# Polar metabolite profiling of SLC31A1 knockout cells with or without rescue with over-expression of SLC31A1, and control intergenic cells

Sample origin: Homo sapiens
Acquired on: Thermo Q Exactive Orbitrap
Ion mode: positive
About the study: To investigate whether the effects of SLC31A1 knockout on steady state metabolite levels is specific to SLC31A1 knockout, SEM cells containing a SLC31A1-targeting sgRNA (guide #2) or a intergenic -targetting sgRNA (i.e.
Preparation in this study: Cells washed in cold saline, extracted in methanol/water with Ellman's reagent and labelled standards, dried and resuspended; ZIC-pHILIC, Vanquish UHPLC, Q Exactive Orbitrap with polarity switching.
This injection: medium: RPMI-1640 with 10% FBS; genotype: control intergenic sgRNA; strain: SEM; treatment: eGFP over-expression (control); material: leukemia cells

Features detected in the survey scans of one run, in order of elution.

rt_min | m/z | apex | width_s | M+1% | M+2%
10.81 | 127.087 | 7.0e5 | 11 | - | -
10.81 | 139.098 | 6.4e5 | 8 | - | -
10.81 | 193.108 | 6.4e5 | 10 | - | -
10.81 | 130.097 | 6.3e5 | 11 | - | -
10.81 | 138.102 | 6.1e5 | 8 | - | -
10.81 | 116.082 | 5.9e5 | 11 | - | -
10.81 | 181.108 | 5.9e5 | 8 | - | -
10.81 | 142.948 | 5.8e5 | 10 | - | -
10.81 | 127.050 | 5.7e5 | 10 | - | -
10.81 | 222.982 | 5.7e5 | 11 | - | -
10.81 | 145.097 | 5.6e5 | 8 | - | -
10.81 | 194.104 | 5.6e5 | 8 | - | -
10.81 | 171.087 | 5.3e5 | 8 | - | -
10.81 | 209.103 | 5.3e5 | 8 | - | -
10.81 | 143.081 | 5.2e5 | 11 | - | -
10.81 | 164.082 | 4.7e5 | 8 | - | -
10.81 | 150.102 | 4.6e5 | 8 | - | -
10.81 | 172.072 | 4.5e5 | 8 | - | -
10.81 | 186.087 | 4.5e5 | 8 | - | -
10.81 | 130.061 | 4.4e5 | 10 | - | -
10.81 | 184.108 | 4.4e5 | 10 | - | -
10.81 | 91.050 | 4.4e5 | 11 | - | -
10.81 | 115.050 | 4.3e5 | 24 | - | -
10.81 | 139.050 | 4.3e5 | 61 | - | -
10.81 | 100.050 | 4.3e5 | 10 | - | -
10.81 | 206.104 | 4.2e5 | 10 | - | -
10.81 | 180.077 | 4.1e5 | 8 | - | -
10.81 | 168.113 | 4.0e5 | 10 | - | -
10.81 | 164.093 | 4.0e5 | 8 | - | -
10.81 | 169.072 | 3.8e5 | 8 | - | -
10.81 | 132.077 | 3.8e5 | 10 | - | -
10.81 | 270.054 | 3.8e5 | 8 | - | -
10.84 | 104.107 | 1.0e6 | 16 | - | -
10.84 | 706.083 | 8.2e5 | 23 | - | -
10.87 | 171.040 | 8.3e5 | 10 | - | -
10.89 | 223.075 | 1.2e6 | 13 | - | -
10.89 | 184.048 | 8.3e5 | 13 | - | -
10.89 | 381.064 | 4.8e5 | 6 | - | -
10.95 | 529.987 | 1.4e6 | 8 | - | -
10.95 | 376.109 | 8.7e5 | 10 | - | -
10.98 | 179.093 | 2.6e6 | 19 | 9 | -
10.98 | 178.109 | 2.3e6 | 8 | 7 | 10
10.98 | 196.119 | 1.8e6 | 10 | 7 | -
10.98 | 81.045 | 1.5e6 | 6 | - | -
10.98 | 166.109 | 1.5e6 | 6 | - | -
10.98 | 99.075 | 1.2e6 | 8 | - | -
10.98 | 134.071 | 9.5e5 | 26 | - | -
10.98 | 258.917 | 9.3e5 | 5 | - | -
10.98 | 222.097 | 8.5e5 | 11 | - | -
10.98 | 244.066 | 8.3e5 | 10 | - | -
10.98 | 195.135 | 8.2e5 | 11 | - | -
10.98 | 97.063 | 7.4e5 | 10 | - | -
10.98 | 526.014 | 7.4e5 | 10 | - | -
10.98 | 161.082 | 6.6e5 | 8 | - | -
10.98 | 203.007 | 6.4e5 | 10 | - | -
10.98 | 220.082 | 5.5e5 | 18 | - | -
10.98 | 510.020 | 5.2e5 | 6 | - | -
10.98 | 99.079 | 5.2e5 | 10 | - | -
10.98 | 224.113 | 5.1e5 | 16 | - | -
10.98 | 178.071 | 4.7e5 | 10 | - | -
10.98 | 238.092 | 4.7e5 | 8 | - | -
10.98 | 120.056 | 3.9e5 | 8 | - | -
11.00 | 126.102 | 3.2e6 | 6 | - | -
11.00 | 710.036 | 3.2e6 | 6 | 34 | 16
11.00 | 122.071 | 2.5e6 | 6 | - | -
11.00 | 149.082 | 2.4e6 | 6 | - | -
11.00 | 309.065 | 2.4e6 | 6 | - | -
11.00 | 167.093 | 1.9e6 | 8 | - | -
11.00 | 136.087 | 1.9e6 | 6 | - | -
11.00 | 627.950 | 1.8e6 | 6 | 25 | -
11.00 | 295.050 | 1.8e6 | 6 | - | -
11.00 | 155.093 | 1.7e6 | 6 | - | -
11.00 | 170.092 | 1.6e6 | 6 | - | -
11.00 | 153.113 | 1.6e6 | 6 | - | -
11.00 | 152.082 | 1.6e6 | 8 | - | -
11.00 | 125.082 | 1.5e6 | 31 | - | -
11.00 | 128.118 | 1.5e6 | 6 | - | -
11.00 | 138.066 | 1.4e6 | 8 | - | -
11.00 | 551.953 | 1.3e6 | 6 | 26 | -
11.00 | 617.949 | 1.2e6 | 10 | - | -
11.00 | 163.098 | 1.2e6 | 6 | - | -
11.00 | 618.074 | 1.2e6 | 13 | - | -
11.00 | 197.103 | 1.1e6 | 8 | - | -
11.00 | 164.067 | 1.1e6 | 11 | - | -
11.00 | 153.077 | 1.1e6 | 6 | - | -
11.00 | 169.108 | 1.1e6 | 6 | - | -
11.00 | 139.098 | 1.1e6 | 6 | - | -
11.00 | 131.081 | 1.1e6 | 6 | - | -
11.00 | 354.123 | 1.1e6 | 6 | - | -
11.00 | 138.102 | 1.1e6 | 6 | - | -
11.00 | 195.088 | 1.1e6 | 6 | - | -
11.00 | 142.097 | 1.1e6 | 6 | - | -
11.00 | 193.108 | 1.0e6 | 6 | - | -
11.00 | 561.923 | 1.0e6 | 11 | - | -
11.00 | 165.077 | 9.4e5 | 8 | - | -
11.00 | 168.077 | 9.4e5 | 8 | - | -
11.00 | 238.056 | 9.3e5 | 10 | - | -
11.00 | 183.088 | 9.2e5 | 6 | - | -
11.00 | 124.050 | 9.1e5 | 6 | - | -
11.00 | 123.066 | 9.1e5 | 6 | - | -
11.00 | 181.108 | 8.8e5 | 6 | - | -
11.00 | 182.092 | 8.8e5 | 6 | - | -
11.00 | 209.103 | 8.7e5 | 6 | - | -
11.00 | 706.227 | 8.6e5 | 19 | - | -
11.00 | 617.824 | 8.5e5 | 8 | 60 | -
11.00 | 250.093 | 8.5e5 | 10 | - | -
11.00 | 321.913 | 8.4e5 | 6 | - | -
11.00 | 202.109 | 8.4e5 | 19 | - | -
11.00 | 618.200 | 8.3e5 | 11 | - | -
11.00 | 165.113 | 8.0e5 | 6 | - | -
11.00 | 150.102 | 8.0e5 | 6 | - | -
11.00 | 168.113 | 7.9e5 | 6 | - | -
11.00 | 130.097 | 7.8e5 | 10 | - | -
11.00 | 194.104 | 7.6e5 | 6 | - | -
11.00 | 270.054 | 7.4e5 | 6 | - | -
11.00 | 127.061 | 7.3e5 | 6 | - | -
11.00 | 191.093 | 7.0e5 | 6 | - | -
11.00 | 447.068 | 7.0e5 | 8 | - | -
11.00 | 206.103 | 6.9e5 | 6 | - | -
11.00 | 706.370 | 6.9e5 | 8 | - | -
11.00 | 171.088 | 6.7e5 | 6 | - | -
11.00 | 164.093 | 6.7e5 | 6 | - | -
11.00 | 220.119 | 6.6e5 | 6 | - | -
11.00 | 148.087 | 6.6e5 | 6 | - | -
11.00 | 176.093 | 6.2e5 | 6 | - | -
11.00 | 205.108 | 6.2e5 | 8 | - | -
11.00 | 175.098 | 6.1e5 | 8 | - | -
11.00 | 154.061 | 5.8e5 | 6 | - | -
11.00 | 150.066 | 5.7e5 | 6 | - | -
11.00 | 207.124 | 5.7e5 | 6 | - | -
11.00 | 236.114 | 5.6e5 | 8 | - | -
11.00 | 705.940 | 5.6e5 | 13 | - | -
11.00 | 177.113 | 5.4e5 | 6 | - | -
11.00 | 185.103 | 5.3e5 | 6 | - | -
11.00 | 208.119 | 5.3e5 | 6 | - | -
11.00 | 181.072 | 5.3e5 | 8 | - | -
11.00 | 266.088 | 5.3e5 | 8 | - | -
11.00 | 324.059 | 5.3e5 | 8 | - | -
11.00 | 201.050 | 5.2e5 | 23 | - | -
11.00 | 211.119 | 5.2e5 | 8 | - | -
11.00 | 114.102 | 5.1e5 | 8 | - | -
11.00 | 180.077 | 5.0e5 | 6 | - | -
11.00 | 155.129 | 5.0e5 | 5 | - | -
11.00 | 221.103 | 4.9e5 | 8 | - | -
11.00 | 225.098 | 4.8e5 | 6 | - | -
11.00 | 294.054 | 4.8e5 | 8 | - | -
11.00 | 210.098 | 4.8e5 | 6 | - | -
11.00 | 560.926 | 4.7e5 | 6 | - | -
11.00 | 241.028 | 4.7e5 | 8 | - | -
11.00 | 167.129 | 4.7e5 | 5 | - | -
11.00 | 108.056 | 4.7e5 | 8 | - | -
11.00 | 223.119 | 4.6e5 | 8 | - | -
11.00 | 214.090 | 4.5e5 | 21 | - | -
11.00 | 232.119 | 4.4e5 | 10 | - | -
11.00 | 154.072 | 4.4e5 | 8 | - | -
11.00 | 218.104 | 4.4e5 | 8 | - | -
11.00 | 199.082 | 4.4e5 | 8 | - | -
11.00 | 183.124 | 4.4e5 | 10 | - | -
11.00 | 192.124 | 4.4e5 | 5 | - | -
11.00 | 174.087 | 4.3e5 | 10 | - | -
11.00 | 139.061 | 4.3e5 | 8 | - | -
11.00 | 141.051 | 4.3e5 | 11 | - | -
11.00 | 135.066 | 4.3e5 | 6 | - | -
11.00 | 567.970 | 4.3e5 | 8 | - | -
11.00 | 273.037 | 4.2e5 | 10 | - | -
11.00 | 172.108 | 4.2e5 | 8 | - | -
11.00 | 180.088 | 4.2e5 | 6 | - | -
11.00 | 178.097 | 4.2e5 | 6 | - | -
11.00 | 194.092 | 4.2e5 | 6 | - | -
11.00 | 198.087 | 4.1e5 | 11 | - | -
11.00 | 196.108 | 4.1e5 | 8 | - | -
11.00 | 207.088 | 4.0e5 | 11 | - | -
11.00 | 82.014 | 4.0e5 | 8 | - | -
11.00 | 128.045 | 4.0e5 | 6 | - | -
11.00 | 705.797 | 3.9e5 | 8 | - | -
11.00 | 275.943 | 3.9e5 | 8 | - | -
11.00 | 194.140 | 3.8e5 | 8 | - | -
11.00 | 144.113 | 3.8e5 | 8 | - | -
11.00 | 192.050 | 3.7e5 | 10 | - | -
11.00 | 281.099 | 3.7e5 | 11 | - | -
11.00 | 212.114 | 3.7e5 | 10 | - | -
11.03 | 570.999 | 3.2e6 | 10 | 26 | 14
11.06 | 546.999 | 5.7e5 | 10 | - | -
11.06 | 823.764 | 4.1e5 | 19 | - | -
11.14 | 526.014 | 4.7e5 | 10 | - | -
11.22 | 405.010 | 2.8e6 | 8 | 11 | -
11.22 | 247.094 | 2.4e6 | 6 | 10 | -
11.22 | 422.036 | 1.4e6 | 8 | 11 | -
11.22 | 104.107 | 1.1e6 | 8 | - | -
11.22 | 709.935 | 7.5e5 | 6 | - | -
11.22 | 710.078 | 7.3e5 | 8 | - | -
11.22 | 584.089 | 7.0e5 | 8 | 14 | -
11.22 | 210.061 | 7.0e5 | 10 | - | -
11.22 | 828.257 | 6.4e5 | 10 | - | -
11.22 | 710.222 | 6.3e5 | 6 | - | -
11.22 | 760.585 | 6.0e5 | 5 | - | -
11.22 | 709.792 | 4.7e5 | 11 | - | -
11.22 | 617.948 | 4.3e5 | 8 | - | -
11.22 | 788.617 | 4.1e5 | 6 | - | -
11.27 | 180.050 | 9.4e5 | 15 | - | -
11.30 | 152.106 | 3.1e6 | 6 | 8 | -
11.30 | 153.090 | 2.0e6 | 6 | 7 | -
11.30 | 179.093 | 1.9e6 | 34 | 10 | -
11.30 | 196.119 | 1.4e6 | 32 | - | -
11.30 | 149.082 | 1.2e6 | 15 | - | -
11.30 | 94.052 | 9.3e5 | 6 | - | -
11.30 | 166.109 | 8.8e5 | 34 | - | -
11.30 | 195.135 | 7.4e5 | 8 | - | -
11.30 | 202.109 | 6.1e5 | 8 | - | -
11.30 | 112.063 | 5.4e5 | 8 | - | -
11.30 | 72.068 | 4.5e5 | 8 | - | -
11.35 | 112.087 | 3.1e6 | 8 | 6 | -
11.35 | 87.092 | 2.8e6 | 8 | - | -
11.35 | 126.102 | 2.6e6 | 8 | 6 | -
11.35 | 103.087 | 2.4e6 | 8 | - | -
11.35 | 85.076 | 2.3e6 | 8 | - | -
11.35 | 101.071 | 2.0e6 | 8 | - | -
11.35 | 291.130 | 1.7e6 | 15 | 9 | -
11.35 | 104.107 | 1.5e6 | 8 | - | -
11.35 | 709.935 | 1.5e6 | 8 | - | -
11.35 | 128.118 | 1.5e6 | 8 | - | -
11.35 | 73.076 | 1.2e6 | 10 | - | -
11.35 | 828.424 | 9.9e5 | 11 | - | -
11.35 | 130.097 | 9.6e5 | 6 | - | -
11.35 | 113.107 | 9.3e5 | 10 | - | -
11.35 | 97.076 | 9.0e5 | 8 | - | -
11.35 | 153.113 | 8.3e5 | 8 | - | -
11.35 | 102.066 | 7.7e5 | 8 | - | -
11.35 | 128.082 | 7.4e5 | 8 | - | -
11.35 | 142.097 | 6.6e5 | 10 | - | -
11.35 | 129.102 | 5.7e5 | 10 | - | -
11.35 | 354.123 | 5.3e5 | 8 | - | -
11.35 | 115.087 | 4.8e5 | 8 | - | -
11.35 | 169.108 | 4.7e5 | 8 | - | -
11.35 | 131.081 | 4.6e5 | 10 | - | -
11.38 | 255.043 | 7.3e5 | 8 | - | -
11.38 | 309.065 | 7.1e5 | 10 | - | -
11.38 | 114.066 | 6.0e5 | 10 | - | -
11.38 | 102.128 | 4.8e5 | 10 | - | -
11.38 | 163.098 | 4.5e5 | 8 | - | -
11.38 | 109.076 | 3.9e5 | 18 | - | -
11.38 | 138.102 | 3.7e5 | 10 | - | -
11.41 | 327.080 | 3.1e6 | 8 | 13 | -
11.41 | 350.156 | 1.9e6 | 8 | 12 | -
11.41 | 203.150 | 1.9e6 | 13 | 9 | -
11.41 | 710.222 | 1.0e6 | 10 | - | -
11.41 | 343.054 | 7.4e5 | 6 | - | -
11.41 | 710.365 | 6.3e5 | 16 | - | -
11.41 | 252.993 | 6.2e5 | 16 | - | -
11.41 | 177.051 | 4.4e5 | 8 | - | -
11.41 | 828.759 | 4.1e5 | 15 | - | -
11.41 | 827.756 | 4.0e5 | 6 | - | -
11.54 | 277.103 | 1.3e6 | 8 | 11 | -
11.54 | 104.107 | 1.1e6 | 10 | - | -
11.54 | 827.923 | 7.9e5 | 10 | 116 | -
11.54 | 828.425 | 7.2e5 | 8 | - | -
11.54 | 431.102 | 5.9e5 | 16 | - | -
11.54 | 484.277 | 5.2e5 | 16 | 26 | -
11.57 | 242.642 | 2.6e6 | 11 | 23 | -
11.57 | 157.170 | 2.2e6 | 37 | 9 | -
11.57 | 710.078 | 1.3e6 | 8 | - | -
11.57 | 828.090 | 1.1e6 | 8 | - | -
11.57 | 170.092 | 9.1e5 | 42 | - | -
11.57 | 709.792 | 8.4e5 | 18 | - | -
11.57 | 710.222 | 6.6e5 | 8 | - | -
11.57 | 102.066 | 5.9e5 | 16 | - | -
11.57 | 710.365 | 5.1e5 | 7 | - | -
11.57 | 181.008 | 5.0e5 | 18 | - | -
11.57 | 160.076 | 4.9e5 | 28 | - | -
11.57 | 144.077 | 3.9e5 | 16 | - | -
11.60 | 149.082 | 8.8e5 | 16 | - | -
11.60 | 197.103 | 4.1e5 | 18 | - | -
11.62 | 94.052 | 7.6e5 | 8 | - | -
11.65 | 81.045 | 8.9e5 | 44 | - | -
11.68 | 97.063 | 6.5e5 | 8 | - | -
11.68 | 99.079 | 4.1e5 | 10 | - | -
11.73 | 87.092 | 2.6e6 | 15 | - | -
11.73 | 126.102 | 2.3e6 | 16 | - | -
11.73 | 103.087 | 1.9e6 | 15 | - | -
11.73 | 101.071 | 1.7e6 | 16 | - | -
11.73 | 255.043 | 1.5e6 | 10 | - | -
11.73 | 128.118 | 1.4e6 | 10 | - | -
11.73 | 146.165 | 1.0e6 | 23 | 8 | -
11.73 | 117.066 | 9.6e5 | 16 | - | -
11.73 | 73.076 | 9.4e5 | 16 | - | -
11.73 | 114.066 | 7.1e5 | 18 | - | -
11.73 | 128.082 | 6.8e5 | 18 | - | -
11.73 | 309.065 | 6.5e5 | 18 | - | -
11.73 | 89.071 | 5.4e5 | 16 | - | -
11.73 | 131.081 | 4.6e5 | 16 | - | -
11.73 | 115.087 | 4.6e5 | 16 | - | -
11.73 | 141.077 | 4.5e5 | 18 | - | -
11.84 | 828.090 | 6.7e5 | 11 | - | -
11.84 | 709.792 | 6.0e5 | 15 | - | -
11.87 | 111.092 | 3.1e6 | 20 | - | -
11.87 | 112.087 | 2.2e6 | 18 | 5 | -
11.87 | 126.102 | 1.9e6 | 31 | 6 | -
11.87 | 113.107 | 8.4e5 | 26 | - | -
11.87 | 309.065 | 7.3e5 | 16 | - | -
11.87 | 153.113 | 6.9e5 | 16 | - | -
11.87 | 827.923 | 6.1e5 | 21 | 137 | -
11.87 | 710.222 | 5.3e5 | 18 | - | -
11.87 | 354.123 | 5.1e5 | 16 | - | -
11.87 | 127.086 | 4.9e5 | 33 | - | -
11.87 | 142.097 | 4.5e5 | 55 | - | -
11.87 | 129.102 | 4.3e5 | 26 | - | -
11.87 | 109.076 | 4.1e5 | 16 | - | -
11.92 | 828.424 | 4.8e5 | 16 | - | -
11.95 | 616.163 | 6.5e5 | 11 | 26 | -
11.95 | 619.167 | 4.3e5 | 10 | - | -
11.98 | 135.079 | 2.5e6 | 8 | - | -
12.00 | 308.091 | 1.0e6 | 13 | 13 | -
12.00 | 155.093 | 4.9e5 | 24 | - | -
12.03 | 123.040 | 1.6e6 | 54 | - | -
12.03 | 255.043 | 1.5e6 | 18 | 11 | 4
12.03 | 195.025 | 9.3e5 | 11 | - | -
12.03 | 508.003 | 7.3e5 | 11 | - | -
12.03 | 505.070 | 5.0e5 | 11 | 24 | -
12.03 | 154.990 | 4.5e5 | 15 | - | -
12.06 | 103.087 | 2.0e6 | 24 | - | -
12.06 | 128.118 | 1.0e6 | 29 | - | -
12.06 | 117.066 | 9.8e5 | 11 | - | -
12.06 | 97.076 | 8.8e5 | 16 | - | -
12.06 | 113.071 | 8.0e5 | 26 | - | -
12.06 | 130.097 | 7.0e5 | 26 | - | -
12.06 | 114.066 | 6.0e5 | 31 | - | -
12.06 | 90.091 | 6.0e5 | 23 | - | -
12.06 | 89.071 | 5.9e5 | 15 | - | -
12.06 | 116.082 | 4.5e5 | 16 | - | -
12.06 | 131.081 | 4.2e5 | 23 | - | -
12.09 | 73.076 | 2.1e6 | 13 | - | -
12.09 | 101.071 | 1.9e6 | 16 | - | -
12.09 | 258.110 | 1.2e6 | 10 | - | -
12.09 | 102.066 | 1.1e6 | 11 | - | -
12.09 | 132.065 | 9.2e5 | 11 | - | -
12.09 | 75.055 | 7.1e5 | 16 | - | -
12.09 | 87.055 | 6.3e5 | 15 | - | -
12.09 | 115.123 | 5.2e5 | 26 | - | -
12.09 | 133.061 | 5.0e5 | 15 | - | -
12.09 | 95.060 | 4.4e5 | 18 | - | -
12.11 | 484.976 | 2.5e6 | 20 | 12 | -
12.14 | 502.003 | 1.5e6 | 18 | 10 | -
12.14 | 262.051 | 5.7e5 | 31 | - | -
12.14 | 547.972 | 5.3e5 | 20 | 27 | 18
12.14 | 506.960 | 5.1e5 | 29 | - | -
12.14 | 263.087 | 4.8e5 | 15 | - | -
12.17 | 104.107 | 3.2e6 | 24 | - | -
12.17 | 104.071 | 2.4e6 | 15 | - | -
12.17 | 88.076 | 2.1e6 | 24 | - | -
12.17 | 85.076 | 2.1e6 | 20 | 6 | -
12.17 | 130.050 | 2.0e6 | 13 | - | -
12.17 | 72.081 | 6.4e5 | 26 | - | -
12.17 | 86.060 | 5.2e5 | 16 | - | -
12.17 | 84.044 | 4.9e5 | 15 | - | -
12.20 | 135.079 | 1.8e6 | 16 | - | -
12.20 | 97.063 | 3.9e5 | 11 | - | -
12.28 | 189.160 | 1.5e6 | 18 | 9 | -
12.28 | 111.079 | 1.1e6 | 21 | - | -
12.28 | 506.945 | 7.1e5 | 23 | - | -
12.28 | 155.081 | 4.1e5 | 54 | - | -
12.30 | 710.365 | 7.0e5 | 13 | - | -
12.33 | 709.935 | 1.4e6 | 13 | - | -
12.33 | 710.222 | 8.3e5 | 15 | - | -
12.33 | 828.424 | 5.8e5 | 15 | - | -
12.36 | 710.079 | 1.0e6 | 15 | - | -
12.39 | 112.050 | 1.3e6 | 6 | 8 | -
12.39 | 828.090 | 1.1e6 | 15 | - | -
12.39 | 709.792 | 8.8e5 | 15 | - | -
12.39 | 827.923 | 8.1e5 | 15 | 120 | -
12.39 | 364.203 | 5.4e5 | 15 | 39 | -
12.39 | 709.649 | 4.0e5 | 13 | - | -
12.41 | 505.960 | 2.0e6 | 11 | - | -
12.41 | 369.250 | 1.6e6 | 15 | 18 | -
12.41 | 160.076 | 3.9e5 | 18 | - | -
12.47 | 118.065 | 4.0e5 | 33 | - | -
12.49 | 85.076 | 1.2e6 | 10 | - | -
12.49 | 103.087 | 1.1e6 | 10 | - | -
12.49 | 101.071 | 1.1e6 | 10 | - | -
12.49 | 147.076 | 4.0e5 | 11 | - | -
12.52 | 74.096 | 2.9e6 | 7 | - | -
12.52 | 83.060 | 2.7e6 | 8 | - | -
12.52 | 104.071 | 2.5e6 | 7 | - | -
12.52 | 88.076 | 1.9e6 | 7 | - | -
12.52 | 87.092 | 1.9e6 | 8 | - | -
12.52 | 72.081 | 1.4e6 | 7 | - | -
12.52 | 89.107 | 1.1e6 | 7 | - | -
12.52 | 115.087 | 9.3e5 | 16 | - | -
12.52 | 73.076 | 6.6e5 | 7 | - | -
12.52 | 97.076 | 4.4e5 | 8 | - | -
12.52 | 115.123 | 4.1e5 | 8 | - | -
12.52 | 86.060 | 3.8e5 | 8 | - | -
12.52 | 89.071 | 3.8e5 | 8 | - | -
12.58 | 710.079 | 6.9e5 | 16 | - | -
12.58 | 710.221 | 5.2e5 | 16 | - | -
12.58 | 828.090 | 5.0e5 | 23 | - | -
12.60 | 116.071 | 2.9e6 | 16 | 6 | -
12.60 | 188.176 | 6.9e5 | 31 | 8 | -
12.60 | 828.257 | 6.7e5 | 16 | - | -
12.60 | 709.792 | 6.2e5 | 16 | - | -
12.60 | 328.075 | 5.0e5 | 10 | - | -
